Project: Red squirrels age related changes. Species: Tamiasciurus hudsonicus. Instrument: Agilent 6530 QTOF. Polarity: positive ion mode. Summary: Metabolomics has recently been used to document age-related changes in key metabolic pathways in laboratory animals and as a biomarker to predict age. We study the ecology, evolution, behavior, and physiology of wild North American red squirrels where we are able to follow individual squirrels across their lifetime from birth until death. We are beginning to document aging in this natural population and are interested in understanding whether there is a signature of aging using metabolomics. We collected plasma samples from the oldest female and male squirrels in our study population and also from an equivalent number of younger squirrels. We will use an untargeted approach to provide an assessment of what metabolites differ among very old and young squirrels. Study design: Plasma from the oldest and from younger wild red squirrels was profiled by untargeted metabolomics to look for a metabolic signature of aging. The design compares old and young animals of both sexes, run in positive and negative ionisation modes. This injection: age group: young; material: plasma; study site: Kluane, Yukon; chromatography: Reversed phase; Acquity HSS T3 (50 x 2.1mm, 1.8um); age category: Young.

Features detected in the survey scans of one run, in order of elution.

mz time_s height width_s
353.233 1282 5.1e3 4
307.228 1282 3.1e3 5
142.971 1282 3.0e3 6
427.284 1283 6.3e3 4
383.224 1283 3.2e3 6
289.179 1284 3.8e3 15
385.240 1284 3.2e3 4
140.962 1284 2.9e3 36
126.982 1284 6.4e3 41
365.231 1285 6.4e3 9
492.309 1285 4.3e3 4
490.285 1285 3.4e3 3
538.350 1286 4.5e3 5
255.232 1288 9.0e3 8
391.212 1288 7.7e3 5
617.365 1288 3.3e3 6
395.276 1288 2.8e3 4
237.219 1288 2.6e3 8
370.295 1288 1.1e4 5
297.242 1288 9.1e3 4
247.227 1288 7.4e3 4
321.240 1288 4.4e3 8
335.218 1289 3.5e3 4
405.262 1289 3.0e3 3
379.250 1289 2.8e3 5
373.240 1291 4.5e3 5
249.184 1291 2.9e3 11
421.234 1291 8.7e3 3
358.295 1291 3.8e3 6
225.185 1291 2.7e3 4
427.286 1293 9.1e3 4
493.360 1293 5.6e3 4
471.375 1293 2.8e3 2
398.363 1293 1.7e4 4
777.404 1293 1.5e4 6
561.378 1293 9.6e3 6
523.383 1293 3.2e3 7
545.367 1294 6.5e3 7
299.202 1294 5.1e3 4
772.447 1294 2.6e3 6
393.264 1294 4.1e3 7
344.279 1294 3.7e3 6
663.422 1294 3.0e3 4
207.174 1295 1.7e4 4
293.210 1295 1.6e4 4
309.241 1295 5.5e3 7
182.096 1295 5.1e3 5
253.215 1295 3.6e3 5
227.169 1295 3.2e3 2
280.233 1295 6.9e3 6
671.450 1296 9.2e3 3
307.228 1296 8.8e3 5
641.440 1296 6.3e3 3
433.329 1296 3.3e3 4
379.245 1296 2.7e3 5
443.263 1296 8.2e3 8
455.313 1296 5.6e3 4
321.240 1296 4.3e3 6
361.233 1296 4.0e3 5
282.279 1296 3.9e3 3
187.605 1296 3.3e3 5
333.183 1296 2.8e3 5
351.250 1297 4.4e3 5
375.249 1297 3.8e3 15
405.262 1297 3.2e3 5
323.264 1297 2.8e3 2
263.199 1299 3.4e3 7
368.350 1299 3.3e3 5
357.262 1299 1.3e4 4
253.632 1299 1.1e4 4
304.233 1299 2.8e3 4
440.315 1300 6.7e3 3
503.334 1300 3.9e3 4
116.986 1301 5.8e3 195
325.220 1302 5.8e3 3
187.604 1302 2.8e3 4
289.181 1302 5.9e3 5
455.285 1302 3.5e3 3
399.243 1302 3.5e3 3
351.188 1303 1.3e4 4
341.211 1303 6.7e3 4
397.238 1303 6.1e3 4
369.159 1303 4.6e3 3
330.264 1303 4.2e3 4
297.239 1303 3.6e3 13
278.639 1303 1.5e4 4
313.234 1303 1.2e4 4
293.209 1303 1.1e4 4
401.287 1303 6.6e3 4
337.232 1303 5.8e3 3
309.239 1303 5.1e3 3
237.186 1303 4.8e3 3
357.203 1303 4.0e3 4
327.245 1303 3.1e3 4
367.156 1303 3.0e3 4
494.324 1304 1.5e4 7
313.178 1304 8.4e3 4
145.955 1304 7.8e3 32
379.248 1304 3.8e3 4
373.236 1305 1.2e4 6
349.227 1305 3.9e3 3
140.961 1305 3.8e3 22
389.303 1305 9.2e3 4
371.293 1305 8.6e3 4
476.279 1306 1.1e4 4
99.969 1306 7.0e3 36
140.994 1306 6.8e3 35
372.306 1306 6.2e3 3
445.310 1306 4.5e3 4
266.639 1306 2.9e3 7
322.270 1307 1.2e4 3
186.982 1307 7.3e3 37
282.278 1307 4.8e3 7
495.326 1307 4.3e3 7
142.984 1307 3.1e3 11
184.986 1307 1.7e4 37
111.117 1308 1.6e4 3
287.222 1308 1.1e4 3
304.245 1308 8.5e3 4
305.244 1308 5.5e3 8
595.415 1308 2.8e3 3
101.965 1308 2.7e3 34
427.284 1308 7.6e3 4
351.250 1308 3.2e3 4
357.278 1309 1.8e4 4
489.329 1309 2.9e3 3
369.385 1309 1.1e4 4
410.326 1309 3.4e3 4
296.131 1310 1.7e4 4
285.138 1310 1.7e4 4
402.238 1310 9.6e3 4
245.151 1310 7.6e3 3
373.236 1310 7.0e3 5
303.231 1310 6.8e3 7
140.583 1310 6.6e3 4
296.203 1310 5.7e3 3
318.151 1310 4.8e3 4
443.274 1310 4.8e3 4
480.334 1310 4.6e3 3
297.130 1310 3.8e3 4
161.097 1310 3.7e3 4
430.387 1310 3.4e3 4
467.305 1310 3.0e3 3
495.316 1310 2.7e3 3
295.136 1310 2.7e3 4
361.236 1311 1.6e4 3
307.120 1311 9.3e3 3
506.324 1311 8.4e3 3
300.130 1311 5.4e3 5
271.159 1311 5.3e3 3
523.269 1311 5.2e3 3
564.310 1311 4.8e3 4
326.168 1311 4.6e3 4
528.308 1311 4.3e3 4
201.184 1311 4.2e3 4
529.294 1311 4.1e3 2
298.134 1311 1.3e4 5
407.186 1311 1.2e4 3
325.236 1311 9.3e3 3
307.227 1311 8.7e3 3
279.226 1311 6.8e3 5
512.335 1311 4.9e3 4
287.131 1311 2.6e3 6
104.107 1312 6.1e3 4
608.293 1312 5.5e3 3
201.090 1312 4.6e3 3
592.250 1312 4.5e3 3
342.263 1312 4.4e3 2
756.446 1312 3.7e3 3
534.317 1312 2.6e3 4
459.746 1312 1.1e4 3
287.626 1312 9.9e3 3
286.626 1312 7.9e3 4
598.266 1312 7.4e3 4
747.416 1312 7.2e3 3
546.286 1312 6.5e3 2
602.278 1312 6.2e3 3
556.280 1312 4.8e3 3
902.522 1312 4.7e3 3
795.954 1312 4.2e3 2
547.285 1312 4.0e3 3
548.291 1312 3.7e3 4
924.506 1312 3.5e3 4
288.624 1313 5.5e3 4
260.639 1313 3.8e3 3
281.247 1313 1.7e4 6
299.258 1313 8.2e3 3
453.298 1313 5.4e3 2
427.763 1313 4.4e3 4
282.255 1313 3.3e3 5
467.743 1314 1.4e4 2
266.639 1314 8.5e3 2
431.316 1314 6.9e3 2
940.499 1314 5.8e3 3
158.999 1314 3.6e3 3
882.511 1314 3.7e3 8
934.484 1314 3.1e3 4
898.537 1315 4.4e3 8
815.357 1315 7.8e3 4
797.389 1315 7.2e3 3
